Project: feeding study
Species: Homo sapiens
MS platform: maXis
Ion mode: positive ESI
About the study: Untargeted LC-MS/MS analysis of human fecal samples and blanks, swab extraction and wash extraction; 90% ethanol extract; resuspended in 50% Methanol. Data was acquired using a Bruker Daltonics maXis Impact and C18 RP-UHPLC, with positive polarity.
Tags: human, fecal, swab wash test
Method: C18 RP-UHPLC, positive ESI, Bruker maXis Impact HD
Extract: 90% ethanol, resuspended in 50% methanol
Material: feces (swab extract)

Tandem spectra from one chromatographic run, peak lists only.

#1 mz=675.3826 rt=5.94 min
• 133.0829 = 999
• 89.0577 = 593
• 177.1078 = 535
• 166.0833 = 516
• 129.0878 = 500
• 124.0772 = 382
• 102.0649 = 274
• 146.0899 = 215
• 144.0736 = 190
• 221.1325 = 170
• 87.0424 = 155
• 80.0525 = 130
• 155.0954 = 117
• 73.0272 = 112
• 188.0979 = 112
• 301.1464 = 106
• 180.0977 = 100
• 134.0866 = 89
• 168.1027 = 74
• 131.0671 = 73
• 343.1574 = 68
• 481.2491 = 66
• 115.0726 = 66
• 149.0556 = 63
• 210.1122 = 59
• 569.2968 = 54
• 175.0904 = 54
• 525.2750 = 49
• 220.0919 = 48
• 265.1594 = 47
• 113.0576 = 47
• 437.2237 = 47
• 313.1480 = 47
• 291.1639 = 47
• 117.0884 = 46
• 178.1120 = 46

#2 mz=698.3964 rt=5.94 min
• 133.0823 = 999
• 89.0578 = 668
• 166.0835 = 618
• 177.1075 = 578
• 124.0772 = 347
• 129.0879 = 280
• 102.0653 = 264
• 146.0905 = 250
• 144.0734 = 237
• 221.1337 = 165
• 87.0421 = 158
• 73.0273 = 152
• 188.0982 = 148
• 301.1479 = 126
• 180.0976 = 123
• 117.0887 = 106
• 168.1021 = 101
• 80.0531 = 88
• 155.0953 = 83
• 115.0733 = 72
• 657.3511 = 71
• 613.3284 = 69
• 232.1242 = 66
• 291.1628 = 65
• 113.0566 = 59
• 254.1362 = 58
• 234.1068 = 58
• 299.1343 = 57
• 210.1093 = 54
• 149.0561 = 53
• 167.0843 = 51
• 131.0663 = 51
• 481.2524 = 50
• 525.2700 = 48
• 134.0874 = 46
• 437.2230 = 46

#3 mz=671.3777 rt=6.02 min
• 133.0826 = 999
• 89.0579 = 659
• 177.1072 = 532
• 166.0831 = 422
• 124.0766 = 346
• 102.0647 = 341
• 146.0906 = 229
• 144.0739 = 190
• 129.0870 = 183
• 80.0533 = 162
• 87.0423 = 161
• 221.1339 = 108
• 73.0275 = 97
• 301.1483 = 92
• 210.1112 = 84
• 175.0922 = 81
• 180.0974 = 77
• 188.0980 = 73
• 134.0864 = 65
• 117.0878 = 63
• 131.0648 = 63
• 168.1027 = 62
• 113.0578 = 61
• 289.1486 = 58
• 481.2484 = 58
• 155.0941 = 55
• 181.0799 = 55
• 123.0390 = 54
• 115.0725 = 50
• 163.0706 = 49
• 167.0865 = 49
• 199.1198 = 49
• 123.0769 = 48
• 223.0877 = 47
• 125.0803 = 44
• 613.3275 = 43

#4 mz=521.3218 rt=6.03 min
• 229.1906 = 999
• 95.0848 = 995
• 423.3558 = 799
• 327.1587 = 756
• 133.0993 = 752
• 149.1302 = 643
• 135.1149 = 620
• 147.1146 = 610
• 203.1768 = 598
• 161.1306 = 586
• 107.0841 = 514
• 109.0997 = 503
• 189.1608 = 481
• 201.1603 = 475
• 89.0585 = 400
• 173.1306 = 395
• 175.1440 = 393
• 121.0997 = 377
• 177.1624 = 360
• 159.1144 = 353
• 269.2230 = 328
• 424.3583 = 323
• 119.0839 = 322
• 213.1608 = 313
• 519.3234 = 307
• 257.2205 = 304
• 163.1463 = 304
• 217.1937 = 286
• 367.1897 = 268
• 215.1752 = 264
• 187.1448 = 263
• 255.2070 = 263
• 123.1145 = 256
• 145.0986 = 256
• 355.1880 = 252
• 124.0770 = 245

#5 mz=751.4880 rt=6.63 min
• 751.4883 = 999
• 679.4675 = 101
• 680.4732 = 44
• 133.0869 = 30
• 131.0726 = 20
• 209.0811 = 18
• 123.0814 = 14
• 181.0842 = 14
• 197.0784 = 14
• 221.1213 = 13
• 123.0418 = 12
• 166.0898 = 11
• 177.0893 = 11
• 89.0611 = 10
• 237.1095 = 9
• 137.0975 = 9
• 124.0825 = 9
• 99.0457 = 9
• 223.0981 = 8
• 749.3934 = 8
• 195.1007 = 8
• 101.0618 = 8
• 681.4768 = 8
• 255.1246 = 8
• 464.2217 = 8
• 411.1996 = 7
• 139.0766 = 7
• 146.0933 = 7
• 193.0847 = 7
• 137.0583 = 6
• 144.0788 = 6
• 355.1785 = 6
• 188.1085 = 6
• 443.2274 = 6
• 748.4191 = 6
• 165.0889 = 6

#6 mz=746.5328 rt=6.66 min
• 131.0709 = 999
• 679.4622 = 216
• 189.1129 = 121
• 103.0769 = 117
• 123.0429 = 104
• 181.0860 = 100
• 117.0925 = 98
• 175.1325 = 85
• 209.0798 = 78
• 195.1003 = 76
• 177.1151 = 71
• 746.5314 = 71
• 255.1220 = 68
• 237.1120 = 63
• 132.0748 = 61
• 211.0945 = 60
• 133.0867 = 57
• 89.0599 = 56
• 197.0782 = 52
• 139.0759 = 47
• 223.0977 = 43
• 97.0648 = 36
• 267.1241 = 36
• 427.2269 = 35
• 397.1876 = 34
• 193.0826 = 33
• 743.3948 = 33
• 253.1053 = 33
• 297.1345 = 32
• 165.0908 = 31
• 399.3628 = 31

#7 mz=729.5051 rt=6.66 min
• 131.0714 = 999
• 103.0767 = 169
• 117.0914 = 163
• 123.0419 = 151
• 133.0869 = 137
• 137.0572 = 107
• 209.0824 = 101
• 223.0963 = 99
• 89.0605 = 93
• 181.0862 = 92
• 197.0801 = 90
• 175.1345 = 90
• 189.1142 = 88
• 132.0762 = 85
• 329.1618 = 74
• 177.1135 = 72
• 123.0818 = 69
• 124.0806 = 64
• 102.0695 = 63
• 283.1156 = 61
• 311.1503 = 58
• 211.0932 = 58
• 411.2043 = 57
• 295.1500 = 56
• 415.1989 = 56
• 251.1278 = 55
• 323.1481 = 53
• 237.1094 = 50
• 313.1627 = 50
• 255.1176 = 49
• 179.1033 = 49
• 309.1369 = 48
• 727.3845 = 46
• 309.1757 = 45
• 351.1835 = 45
• 265.1058 = 45

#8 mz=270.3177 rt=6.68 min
• 270.3177 = 999
• 186.2230 = 331
• 184.2084 = 37
• 102.1285 = 33
• 187.2271 = 19
• 111.0439 = 12
• 109.0678 = 12
• 121.1020 = 12
• 151.1135 = 11
• 109.1012 = 11
• 123.0795 = 11

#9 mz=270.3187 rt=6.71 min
• 270.3180 = 999
• 186.2233 = 356
• 184.2058 = 44
• 102.1304 = 42
• 123.0815 = 29
• 187.2274 = 24
• 121.1017 = 24
• 107.0868 = 17
• 109.0652 = 16
• 119.0873 = 14
• 109.1032 = 13
• 123.0414 = 12
• 114.1277 = 12
• 175.0303 = 12
• 158.1895 = 11

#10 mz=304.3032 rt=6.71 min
• 91.0554 = 999
• 304.3033 = 637
• 136.1132 = 525
• 212.2393 = 318
• 123.0819 = 132
• 92.0587 = 112
• 169.0909 = 103
• 119.0886 = 86
• 72.0805 = 71
• 97.0640 = 71
• 181.1089 = 66
• 113.0588 = 59
• 95.0872 = 58
• 203.1070 = 57
• 213.2399 = 57
• 137.1166 = 56
• 137.0977 = 53
• 105.0715 = 51
• 121.1018 = 49
• 149.0604 = 48
• 171.0332 = 45
• 133.1015 = 45
• 139.0087 = 44
• 180.1073 = 44
• 213.0943 = 43
• 81.0716 = 39
• 124.0752 = 36
• 147.1164 = 36
• 109.0654 = 36
• 145.1037 = 35
• 157.0180 = 35
• 111.0814 = 34
• 134.0988 = 33
• 165.0221 = 33

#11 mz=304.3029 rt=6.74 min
• 91.0551 = 999
• 136.1126 = 434
• 304.3037 = 394
• 212.2391 = 248
• 92.0598 = 94
• 213.2420 = 66
• 123.0789 = 35
• 139.0789 = 31
• 137.1162 = 30

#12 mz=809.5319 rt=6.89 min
• 809.5314 = 999
• 737.5153 = 48
• 133.0874 = 24
• 211.0987 = 21
• 738.5059 = 19
• 337.1269 = 16
• 195.0983 = 16
• 253.1082 = 15
• 197.0781 = 15
• 123.0811 = 14
• 805.9973 = 13
• 237.1127 = 12
• 113.0623 = 12
• 193.0871 = 12
• 131.0714 = 11
• 221.1167 = 11
• 251.1307 = 11
• 383.1716 = 11
• 425.2254 = 10
• 111.0797 = 10
• 121.0638 = 10
• 109.0634 = 10
• 146.0937 = 10
• 157.0882 = 10
• 235.0978 = 10
• 179.1076 = 10
• 403.2018 = 10
• 261.1329 = 10
• 311.1501 = 10
• 295.1483 = 10
• 395.2069 = 9
• 807.4738 = 9
• 169.0900 = 9
• 807.3875 = 9
• 123.0441 = 9
• 236.1423 = 9

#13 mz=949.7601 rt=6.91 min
• 457.3733 = 999
• 439.3618 = 503
• 458.3753 = 392
• 421.3521 = 289
• 440.3665 = 192
• 263.2039 = 117
• 193.1618 = 100
• 219.1761 = 96
• 207.1771 = 91
• 422.3572 = 86
• 399.3282 = 75
• 459.3822 = 70
• 233.1922 = 69
• 177.1661 = 68
• 203.1833 = 68
• 189.1655 = 67
• 195.1766 = 66
• 245.1918 = 62
• 175.1507 = 60
• 381.3189 = 52
• 409.3524 = 50
• 131.0725 = 50
• 135.1190 = 49
• 149.1334 = 47
• 291.2334 = 45
• 231.1783 = 44
• 95.0867 = 44
• 201.1639 = 41
• 137.0587 = 40
• 111.0820 = 39
• 217.1624 = 39
• 205.1634 = 34
• 99.0448 = 34
• 123.1188 = 32
• 215.1819 = 32
• 209.0804 = 32

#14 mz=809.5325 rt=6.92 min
• 809.5324 = 999
• 737.5106 = 49
• 131.0718 = 25
• 123.0425 = 19
• 738.5140 = 17
• 137.0587 = 13
• 385.1832 = 11
• 123.0831 = 10
• 237.1154 = 10
• 299.1418 = 9
• 209.0827 = 9
• 253.1075 = 9
• 806.5147 = 8
• 239.1296 = 8
• 197.0806 = 8
• 489.2316 = 7
• 115.0774 = 7
• 267.1236 = 7
• 255.1204 = 7
• 443.2322 = 7
• 133.0881 = 7
• 253.1427 = 7
• 163.1128 = 6
• 239.0937 = 6
• 181.0835 = 6
• 806.0290 = 6
• 165.0940 = 6
• 211.0964 = 6
• 283.1285 = 6
• 157.0879 = 6
• 169.0874 = 6
• 323.1456 = 6
• 259.1219 = 6
• 132.0726 = 6
• 449.3004 = 6
• 99.0455 = 6

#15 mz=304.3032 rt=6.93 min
• 212.2394 = 999
• 91.0553 = 962
• 304.3025 = 796
• 213.2428 = 125
• 92.0585 = 63

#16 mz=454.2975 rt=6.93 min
• 95.0867 = 999
• 313.2766 = 978
• 135.1181 = 901
• 121.1024 = 641
• 149.1340 = 602
• 161.1340 = 597
• 147.1183 = 594
• 133.1027 = 590
• 109.1021 = 563
• 159.1183 = 532
• 163.1494 = 521
• 107.0863 = 504
• 189.1655 = 452
• 175.1492 = 436
• 173.1343 = 435
• 201.1658 = 422
• 245.1919 = 420
• 219.1763 = 400
• 203.1812 = 363
• 123.1183 = 359
• 119.0863 = 339
• 215.1811 = 321
• 177.1655 = 319
• 187.1495 = 312
• 191.1812 = 309
• 145.1023 = 306
• 93.0707 = 303
• 421.3491 = 303
• 227.1808 = 301
• 111.0814 = 263
• 314.2805 = 256
• 439.3610 = 244
• 263.2030 = 207
• 207.1771 = 203
• 105.0709 = 182
• 213.1649 = 181

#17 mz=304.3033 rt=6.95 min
• 91.0554 = 999
• 212.2395 = 939
• 304.3031 = 664
• 213.2430 = 119
• 92.0589 = 84

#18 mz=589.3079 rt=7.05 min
• 299.1434 = 999
• 180.1034 = 451
• 303.1726 = 249
• 300.1466 = 178
• 464.2269 = 177
• 301.1578 = 120
• 465.2293 = 83
• 123.0443 = 83
• 181.1081 = 81
• 137.0579 = 74
• 197.0826 = 66
• 181.0836 = 61
• 133.0869 = 60
• 253.1073 = 51
• 209.0836 = 50
• 329.1616 = 47
• 115.0776 = 46
• 183.0643 = 45
• 139.0781 = 44
• 271.1503 = 44
• 99.0454 = 44
• 267.1221 = 42
• 297.1266 = 41
• 304.1768 = 40
• 135.0819 = 39
• 153.0925 = 39
• 325.1640 = 38
• 93.0709 = 36
• 195.1045 = 35
• 295.1573 = 35
• 269.1394 = 35
• 239.1299 = 33
• 123.0829 = 32
• 341.1586 = 32
• 255.1224 = 31
• 89.0615 = 31

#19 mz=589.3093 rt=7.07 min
• 299.1433 = 999
• 180.1042 = 566
• 301.1597 = 494
• 303.1761 = 312
• 300.1480 = 217
• 123.0428 = 135
• 464.2230 = 131
• 197.0800 = 105
• 133.0876 = 84
• 181.0857 = 82
• 255.1225 = 82
• 329.1613 = 80
• 123.0820 = 76
• 237.1141 = 69
• 304.1790 = 67
• 181.1087 = 65
• 466.2415 = 64
• 195.1038 = 61
• 137.0593 = 58
• 343.1699 = 54
• 151.0753 = 53
• 283.1207 = 52
• 297.1377 = 52
• 311.1507 = 52
• 124.0778 = 52
• 177.1142 = 52
• 209.0813 = 51
• 302.1607 = 47
• 587.3174 = 46
• 179.0695 = 45
• 131.0713 = 45
• 139.0099 = 43
• 251.1358 = 41
• 467.2431 = 41
• 223.1002 = 39
• 269.1395 = 39

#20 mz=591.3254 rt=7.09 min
• 301.1595 = 999
• 180.1042 = 587
• 299.1442 = 442
• 303.1736 = 275
• 302.1622 = 190
• 466.2412 = 135
• 300.1459 = 77
• 181.1087 = 73
• 464.2273 = 40
• 304.1772 = 40

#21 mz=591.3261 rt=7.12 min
• 301.1596 = 999
• 180.1047 = 405
• 302.1630 = 198
• 303.1742 = 165
• 466.2406 = 125
• 299.1435 = 96
• 181.1084 = 51
• 467.2434 = 40
• 304.1779 = 36

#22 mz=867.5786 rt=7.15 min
• 867.5787 = 999
• 131.0735 = 38
• 197.0835 = 29
• 795.5615 = 22
• 267.1271 = 20
• 133.0878 = 19
• 581.2003 = 19
• 385.1879 = 18
• 796.5591 = 16
• 139.0785 = 15
• 157.0894 = 14
• 123.0438 = 14
• 132.0746 = 13
• 295.1547 = 13
• 189.1135 = 12
• 225.1166 = 12
• 237.1143 = 12
• 137.0576 = 12
• 163.0754 = 12
• 239.1275 = 11
• 123.0824 = 11
• 797.5680 = 11
• 179.0718 = 11
• 225.0756 = 11
• 223.1006 = 11
• 195.1024 = 11
• 281.1394 = 11
• 312.1520 = 10
• 177.1164 = 10
• 121.1023 = 10
• 97.0672 = 10
• 473.2456 = 10
• 283.1199 = 10
• 311.1533 = 10
• 111.0797 = 10
• 365.1484 = 10

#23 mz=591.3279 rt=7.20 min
• 301.1600 = 999
• 180.1048 = 372
• 302.1635 = 194
• 303.1744 = 182
• 466.2414 = 104
• 181.1087 = 45
• 299.1438 = 39
• 467.2458 = 33
• 304.1792 = 31

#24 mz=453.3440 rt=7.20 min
• 259.1740 = 999
• 95.0873 = 494
• 189.1664 = 438
• 149.1346 = 419
• 287.2056 = 371
• 135.1189 = 363
• 187.1515 = 348
• 285.1912 = 306
• 133.1029 = 303
• 201.1687 = 287
• 299.2063 = 277
• 213.1675 = 273
• 107.0868 = 265
• 147.1190 = 260
• 161.1347 = 242
• 435.3346 = 238
• 119.0876 = 237
• 159.1199 = 222
• 109.1034 = 188
• 257.1587 = 181
• 177.1672 = 172
• 123.1192 = 164
• 145.1031 = 164
• 111.0821 = 163
• 313.2188 = 159
• 131.0886 = 157
• 175.1501 = 149
• 209.0807 = 144
• 207.1787 = 141
• 233.1553 = 137
• 123.0422 = 136
• 121.1030 = 134
• 163.1506 = 131
• 151.1161 = 127
• 407.3418 = 127
• 173.1345 = 125

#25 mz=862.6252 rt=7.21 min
• 131.0725 = 999
• 197.0813 = 228
• 103.0779 = 217
• 209.0813 = 207
• 189.1170 = 191
• 247.1577 = 174
• 862.6345 = 169
• 193.0862 = 166
• 237.1128 = 165
• 181.0871 = 163
• 123.0424 = 155
• 97.0655 = 155
• 117.0924 = 134
• 195.1040 = 131
• 253.1049 = 130
• 221.1180 = 117
• 443.2353 = 117
• 271.1169 = 111
• 137.0603 = 109
• 397.1881 = 105
• 795.5569 = 104
• 211.0958 = 104
• 305.2029 = 102
• 859.4595 = 101
• 133.0877 = 100
• 251.1282 = 100
• 383.2122 = 100
• 293.1420 = 97
• 499.2635 = 96
• 367.1755 = 94
• 501.3669 = 91
• 487.2247 = 89
• 370.2016 = 87
• 123.0822 = 85
• 471.2253 = 85
• 277.1439 = 84

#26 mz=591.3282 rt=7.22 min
• 301.1601 = 999
• 180.1051 = 426
• 302.1630 = 196
• 303.1746 = 166
• 466.2414 = 120
• 181.1083 = 54
• 299.1453 = 49
• 467.2464 = 37
• 304.1782 = 36

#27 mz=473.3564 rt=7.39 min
• 473.3558 = 999
• 471.3565 = 186
• 165.0957 = 50
• 123.0453 = 47
• 123.0833 = 44
• 97.0659 = 41
• 137.1000 = 39
• 438.3004 = 39
• 135.1191 = 36
• 133.1040 = 33
• 109.1044 = 29
• 181.0876 = 27
• 121.1027 = 26
• 209.0780 = 25
• 267.1252 = 25
• 255.1291 = 25
• 137.0611 = 25
• 235.1740 = 23
• 169.0889 = 22
• 149.1353 = 22
• 165.0563 = 21
• 123.1179 = 21
• 189.1677 = 21
• 197.0822 = 21
• 195.1059 = 20
• 131.0754 = 20
• 139.1159 = 19
• 149.0991 = 19
• 187.1530 = 17
• 138.0686 = 17
• 147.1224 = 17
• 215.1882 = 17
• 211.1006 = 17
• 107.0876 = 16
• 203.1819 = 16
• 136.0902 = 16

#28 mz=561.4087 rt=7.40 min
• 561.4092 = 999
• 123.0838 = 35
• 209.0821 = 29
• 123.0435 = 25
• 277.1480 = 25
• 169.0896 = 23
• 181.0883 = 22
• 137.0983 = 21
• 97.0675 = 19
• 117.0942 = 18
• 283.1202 = 18
• 89.0615 = 17
• 255.1258 = 17
• 179.1098 = 16
• 237.1138 = 14
• 311.1513 = 14
• 239.1321 = 14
• 197.0822 = 13
• 223.0956 = 13
• 146.0971 = 13
• 195.1037 = 13
• 339.1806 = 12
• 191.0723 = 12
• 179.0695 = 12
• 319.2335 = 12
• 268.1363 = 12
• 113.0619 = 11
• 211.0970 = 11
• 207.1415 = 11
• 293.1822 = 11
• 115.0788 = 11
• 269.1426 = 11
• 125.0661 = 11
• 175.1389 = 11
• 293.1491 = 11
• 329.1621 = 10

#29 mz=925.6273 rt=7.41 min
• 925.6286 = 999
• 131.0722 = 77
• 922.0356 = 64
• 123.0822 = 25
• 197.0819 = 24
• 853.5992 = 24
• 267.1235 = 24
• 123.0450 = 23
• 132.0757 = 22
• 923.5198 = 19
• 489.2389 = 18
• 221.1183 = 18
• 251.1300 = 18
• 251.0968 = 18
• 237.1137 = 17
• 181.0860 = 16
• 139.0116 = 16
• 209.0837 = 16
• 271.1232 = 16
• 255.1246 = 15
• 487.2310 = 15
• 329.1602 = 15
• 923.0288 = 15
• 115.0781 = 15
• 403.2034 = 14
• 295.1511 = 14
• 97.0686 = 14
• 193.0870 = 14
• 223.0981 = 14
• 854.6275 = 14
• 923.4630 = 13
• 179.1085 = 13
• 237.0820 = 13
• 139.0799 = 13
• 195.1042 = 13
• 133.0903 = 13

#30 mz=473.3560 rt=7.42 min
• 473.3551 = 999
• 471.3569 = 69
• 438.2986 = 40
• 209.0813 = 35
• 165.0947 = 29
• 123.0836 = 23
• 255.1254 = 22
• 123.0437 = 22
• 195.1038 = 21
• 131.0743 = 20
• 197.0816 = 19
• 181.0878 = 18
• 230.1186 = 17
• 269.1446 = 17
• 137.0587 = 16
• 123.1189 = 16
• 121.0658 = 15
• 169.0907 = 15
• 311.1571 = 15
• 135.0858 = 14
• 271.1219 = 14
• 177.1669 = 14
• 237.1151 = 13
• 211.0996 = 13
• 283.1240 = 13
• 149.0981 = 13
• 97.0659 = 12
• 183.0666 = 12
• 203.1848 = 12
• 163.1528 = 12
• 125.1002 = 11
• 235.1757 = 11
• 193.0903 = 11
• 155.0724 = 10
• 165.0562 = 10
• 109.0663 = 10
